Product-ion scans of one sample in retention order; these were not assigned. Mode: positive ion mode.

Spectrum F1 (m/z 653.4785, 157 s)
strong (>30%): 371.2227 653.4839
medium (5-30%): 533.1338 546.3654 549.1234 581.2368 581.2549 637.2768 637.3158 653.4689

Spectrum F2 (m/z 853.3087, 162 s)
strong (>30%): 659.2842 853.3144
medium (5-30%): 217.0175
weak (<5%): 195.0347 637.2972 638.3115 657.1502 659.7232 813.9375

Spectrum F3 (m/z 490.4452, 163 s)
strong (>30%): 296.1972 430.2534 490.4462
medium (5-30%): 100.1144 295.1945 314.2113 370.2340 429.2526
weak (<5%): 309.2153 313.2031

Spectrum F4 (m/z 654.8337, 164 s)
strong (>30%): 581.2404 637.3019 638.3078
medium (5-30%): 337.0232 393.0851 525.1782 582.2436
weak (<5%): 469.1166 526.1838

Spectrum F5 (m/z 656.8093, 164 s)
strong (>30%): 583.2450 639.3090
medium (5-30%): 527.1846 581.2405 582.2437 637.3019 640.3081
weak (<5%): 525.1829 526.1761 656.8057

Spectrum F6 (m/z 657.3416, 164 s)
strong (>30%): 584.2477 640.3115
medium (5-30%): 528.1893 583.2458 637.3094 638.3035 657.3343
weak (<5%): 581.2388 582.2448 639.3060

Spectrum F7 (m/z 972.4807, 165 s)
strong (>30%): 637.3035
medium (5-30%): 581.2419 654.3279 972.4776
weak (<5%): 525.1741 638.3121

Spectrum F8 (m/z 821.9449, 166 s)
strong (>30%): 637.3016 659.2813
medium (5-30%): 581.2400 654.3336 656.8086 821.9355
weak (<5%): 313.2752 331.2867 525.1718 638.3048

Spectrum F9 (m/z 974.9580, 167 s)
strong (>30%): 637.3047 659.2823 974.9585
medium (5-30%): 581.2434 638.3010 643.3163 644.2941 654.3288 661.3170 662.3205

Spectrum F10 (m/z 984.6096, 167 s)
strong (>30%): 637.3027 654.3288
medium (5-30%): 581.2397
weak (<5%): 525.1789 984.6037

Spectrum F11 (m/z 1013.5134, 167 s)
strong (>30%): 353.2634 376.3190 659.2904 683.5326
medium (5-30%): 377.3255 516.3950 637.2928 683.5640 736.4019 1013.5183

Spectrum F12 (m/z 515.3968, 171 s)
strong (>30%): 350.2558 515.3943
medium (5-30%): 130.9998 231.1433 295.1951 321.2091 387.2394 416.0471 455.2213 455.2711

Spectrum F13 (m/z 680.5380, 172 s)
strong (>30%): 313.2729 314.2770 315.2809 331.2828 332.2860 333.2878 349.3127 350.2577 350.3179 515.3956

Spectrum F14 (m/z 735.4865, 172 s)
strong (>30%): 699.5057 735.4833
medium (5-30%): 295.1935 369.2293 387.2400 405.2097 607.4588 625.4655
weak (<5%): 313.2014 461.2736

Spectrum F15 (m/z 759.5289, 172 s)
strong (>30%): 429.2513 699.5040 759.5230
medium (5-30%): 295.1944 369.2309 387.2391 607.4577 625.4680
weak (<5%): 313.2043 447.2589

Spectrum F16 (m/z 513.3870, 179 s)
strong (>30%): 504.8764 513.3895
medium (5-30%): 89.0632 133.0866 177.1126 321.2121 451.2385
weak (<5%): 199.1248 353.2183 395.2399

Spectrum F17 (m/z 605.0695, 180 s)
strong (>30%): 217.0195 411.0469
medium (5-30%): 605.0705
weak (<5%): 545.2545

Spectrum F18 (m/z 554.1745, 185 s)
strong (>30%): 355.0708 371.1021
medium (5-30%): 207.0317 223.0641 267.0000 281.0515 341.0222 429.0926 519.1361 554.1711

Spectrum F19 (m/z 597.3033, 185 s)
strong (>30%): 597.3114
medium (5-30%): 59.0622 195.0364 512.3080 535.2085 537.2166 537.3131
weak (<5%): 403.2115 499.3448 537.2542

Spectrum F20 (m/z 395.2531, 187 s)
strong (>30%): 321.2115
medium (5-30%): 201.0464 232.9831 335.2248 339.2216
weak (<5%): 148.8853 195.0337 335.0517 365.2419 377.2280

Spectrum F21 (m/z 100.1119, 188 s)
strong (>30%): 55.0573 83.0875 100.1140
weak (<5%): 53.0050 53.0437 67.0567

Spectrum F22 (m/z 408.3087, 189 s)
strong (>30%): 221.1751 250.1781 266.1733 408.3069
medium (5-30%): 81.0192 149.0238 178.1205 206.1541 362.3044 406.2896

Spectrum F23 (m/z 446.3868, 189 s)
strong (>30%): 59.0619 446.3893
medium (5-30%): 60.0650 100.1115 100.1161 336.1788 386.2941 410.2174
weak (<5%): 383.3111

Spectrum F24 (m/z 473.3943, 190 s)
strong (>30%): 88.0767 195.0379 473.3919
medium (5-30%): 59.0648 116.9655 237.0787 261.0046 279.0919 336.1850
weak (<5%): 70.0645

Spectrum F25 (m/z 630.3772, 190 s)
strong (>30%): 531.2703 630.3780
medium (5-30%): 100.1135 119.0868 263.1301 397.1976
weak (<5%): 133.0662 235.1519 307.1283 411.1798

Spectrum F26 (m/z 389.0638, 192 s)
strong (>30%): 195.0360
medium (5-30%): 116.9680 371.0517 389.0676
weak (<5%): 134.9780 152.9885 329.2455

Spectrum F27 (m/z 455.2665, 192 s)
strong (>30%): 321.2086 455.2723
medium (5-30%): 261.1084 305.2121 339.2249 395.2351 395.2503 395.2740 397.3203
weak (<5%): 420.2427

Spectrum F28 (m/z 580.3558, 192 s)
strong (>30%): 195.0357 580.3632
medium (5-30%): 116.9686
weak (<5%): 134.9764 184.0865 195.0598 518.2415 520.2460 520.2652 562.3419

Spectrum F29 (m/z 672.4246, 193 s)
strong (>30%): 672.4263
medium (5-30%): 100.1107 161.1332 195.0390 547.0075 547.0320 559.0508 573.3043 573.3265 577.0725

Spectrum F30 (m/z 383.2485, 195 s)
strong (>30%): 323.2253
medium (5-30%): 341.2371 383.2503
weak (<5%): 309.2116 322.1888 324.2324

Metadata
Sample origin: Mus musculus
Material: sciatic nerve
Time: 36 weeks of age
Genotype: wild type
Method: QTOF positive mode
Strain: BL6 (C57BL/6J)
Treatment: high-fat diet (54% kcal lard)
Project: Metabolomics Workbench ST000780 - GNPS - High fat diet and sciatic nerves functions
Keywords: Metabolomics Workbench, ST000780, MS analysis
